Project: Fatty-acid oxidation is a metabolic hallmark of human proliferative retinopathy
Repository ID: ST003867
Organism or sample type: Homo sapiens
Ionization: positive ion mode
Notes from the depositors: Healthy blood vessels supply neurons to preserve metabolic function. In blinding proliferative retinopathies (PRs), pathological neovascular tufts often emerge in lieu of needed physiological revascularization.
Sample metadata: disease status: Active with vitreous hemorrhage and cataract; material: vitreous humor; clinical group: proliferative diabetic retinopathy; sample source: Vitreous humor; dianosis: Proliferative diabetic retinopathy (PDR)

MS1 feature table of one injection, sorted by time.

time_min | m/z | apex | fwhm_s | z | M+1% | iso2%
4.58 | 415.211 | 5.0e5 | 3 | - | - | -
4.58 | 347.087 | 2.1e5 | 5 | - | - | -
4.58 | 372.114 | 1.8e5 | 3 | - | - | -
4.58 | 129.055 | 1.7e5 | 11 | - | - | -
4.58 | 170.117 | 1.3e5 | 11 | - | - | -
4.59 | 326.378 | 3.2e5 | 9 | - | - | -
4.59 | 175.060 | 1.6e5 | 10 | - | - | -
4.59 | 198.076 | 1.5e5 | 9 | - | - | -
4.59 | 257.150 | 1.3e5 | 9 | - | - | -
4.59 | 730.567 | 1.2e5 | 6 | - | - | -
4.59 | 176.022 | 1.2e5 | 6 | - | - | -
4.59 | 91.054 | 6.5e5 | 2 | - | - | -
4.59 | 121.040 | 4.3e5 | 5 | - | - | -
4.59 | 185.067 | 3.3e5 | 6 | - | - | -
4.59 | 360.362 | 3.2e5 | 10 | 1 | 29 | -
4.59 | 167.056 | 2.0e5 | 6 | - | - | -
4.59 | 157.072 | 1.8e5 | 6 | - | - | -
4.59 | 225.168 | 1.5e5 | 10 | - | - | -
4.59 | 394.113 | 1.5e5 | 12 | - | - | -
4.60 | 145.049 | 1.8e6 | 23 | - | - | -
4.60 | 376.267 | 3.3e5 | 9 | 1 | 34 | -
4.60 | 210.097 | 2.9e5 | 10 | - | - | -
4.60 | 115.039 | 1.8e5 | 23 | - | - | -
4.60 | 312.362 | 1.5e5 | 10 | - | - | -
4.60 | 214.085 | 1.4e5 | 5 | - | - | -
4.61 | 332.331 | 1.3e6 | 10 | 1 | 22 | -
4.61 | 99.080 | 5.6e5 | 29 | - | - | -
4.61 | 99.044 | 4.3e5 | 24 | - | - | -
4.61 | 298.347 | 4.3e5 | 10 | 1 | 27 | -
4.61 | 265.107 | 2.8e5 | 8 | - | - | -
4.61 | 254.190 | 2.3e5 | 3 | - | - | -
4.61 | 151.168 | 2.0e5 | 8 | - | - | -
4.61 | 284.331 | 1.6e5 | 8 | - | - | -
4.61 | 173.081 | 1.5e5 | 69 | - | - | -
4.62 | 195.065 | 1.4e5 | 21 | - | - | -
4.62 | 264.983 | 1.3e5 | 7 | - | - | -
4.62 | 716.552 | 1.3e5 | 8 | - | - | -
4.63 | 76.039 | 2.4e5 | 5 | - | - | -
4.63 | 177.055 | 2.1e5 | 17 | - | - | -
4.63 | 343.096 | 1.5e5 | 6 | - | - | -
4.63 | 131.070 | 1.4e5 | 8 | - | - | -
4.63 | 75.100 | 1.2e5 | 9 | - | - | -
4.63 | 388.124 | 1.2e5 | 12 | - | - | -
4.64 | 97.028 | 1.4e6 | 9 | 1 | 5 | -
4.64 | 91.054 | 9.9e5 | 3 | 1 | 8 | -
4.64 | 101.071 | 2.5e5 | 8 | - | - | -
4.64 | 282.994 | 2.4e5 | 7 | - | - | -
4.64 | 270.315 | 2.3e5 | 10 | - | - | -
4.64 | 245.149 | 1.7e5 | 8 | - | - | -
4.64 | 205.928 | 1.6e5 | 9 | - | - | -
4.64 | 334.113 | 1.3e5 | 9 | - | - | -
4.64 | 125.986 | 1.1e5 | 10 | - | - | -
4.65 | 262.180 | 1.1e6 | 13 | 1 | 18 | -
4.65 | 186.222 | 9.6e5 | 9 | 1 | 14 | -
4.65 | 304.300 | 8.5e5 | 9 | 1 | 23 | -
4.65 | 230.248 | 5.2e5 | 9 | - | - | -
4.65 | 320.204 | 3.4e5 | 11 | - | - | -
4.65 | 415.211 | 2.5e5 | 6 | - | - | -
4.65 | 220.097 | 2.4e5 | 7 | - | - | -
4.65 | 214.253 | 2.4e5 | 8 | - | - | -
4.65 | 242.284 | 2.1e5 | 8 | - | - | -
4.65 | 163.006 | 2.0e5 | 7 | - | - | -
4.65 | 271.146 | 1.8e5 | 3 | - | - | -
4.65 | 258.279 | 1.7e5 | 8 | - | - | -
4.65 | 288.290 | 1.7e5 | 7 | - | - | -
4.65 | 139.039 | 1.7e5 | 17 | - | - | -
4.65 | 187.006 | 1.6e5 | 7 | - | - | -
4.65 | 111.020 | 1.5e5 | 12 | - | - | -
4.65 | 156.984 | 1.1e5 | 16 | - | - | -
4.66 | 84.044 | 1.6e6 | 6 | 1 | 4 | -
4.66 | 110.020 | 1.2e6 | 9 | - | - | -
4.66 | 251.047 | 8.5e5 | 3 | 1 | 15 | -
4.66 | 368.425 | 4.2e5 | 10 | 1 | 27 | -
4.66 | 81.033 | 1.7e5 | 10 | - | - | -
4.66 | 155.081 | 1.7e5 | 6 | - | - | -
4.66 | 244.957 | 1.4e5 | 7 | - | - | -
4.66 | 256.264 | 1.4e5 | 8 | - | - | -
4.66 | 342.044 | 1.3e5 | 16 | - | - | -
4.66 | 244.263 | 1.2e5 | 8 | - | - | -
4.66 | 157.170 | 1.1e5 | 9 | - | - | -
4.66 | 180.087 | 1.7e6 | 10 | 1 | 6 | -
4.66 | 136.076 | 1.6e6 | 6 | 1 | 9 | -
4.66 | 114.066 | 1.1e6 | 3 | - | - | -
4.66 | 162.076 | 9.3e5 | 7 | 1 | 9 | -
4.66 | 366.067 | 7.5e5 | 4 | - | - | -
4.66 | 163.060 | 6.7e5 | 7 | - | - | -
4.66 | 223.027 | 6.7e5 | 7 | - | - | -
4.66 | 128.018 | 6.5e5 | 2 | - | - | -
4.66 | 109.028 | 6.1e5 | 8 | - | - | -
4.66 | 402.106 | 4.3e5 | 7 | - | - | -
4.66 | 368.082 | 3.9e5 | 3 | - | - | -
4.66 | 157.050 | 2.8e5 | 10 | - | - | -
4.66 | 354.052 | 2.7e5 | 6 | - | - | -
4.66 | 240.053 | 2.0e5 | 2 | - | - | -
4.66 | 336.041 | 1.5e5 | 7 | - | - | -
4.66 | 152.071 | 1.4e5 | 4 | - | - | -
4.66 | 102.128 | 1.3e5 | 20 | - | - | -
4.66 | 287.141 | 1.2e5 | 3 | - | - | -
4.66 | 237.123 | 1.2e5 | 5 | - | - | -
4.66 | 142.025 | 1.2e5 | 5 | - | - | -
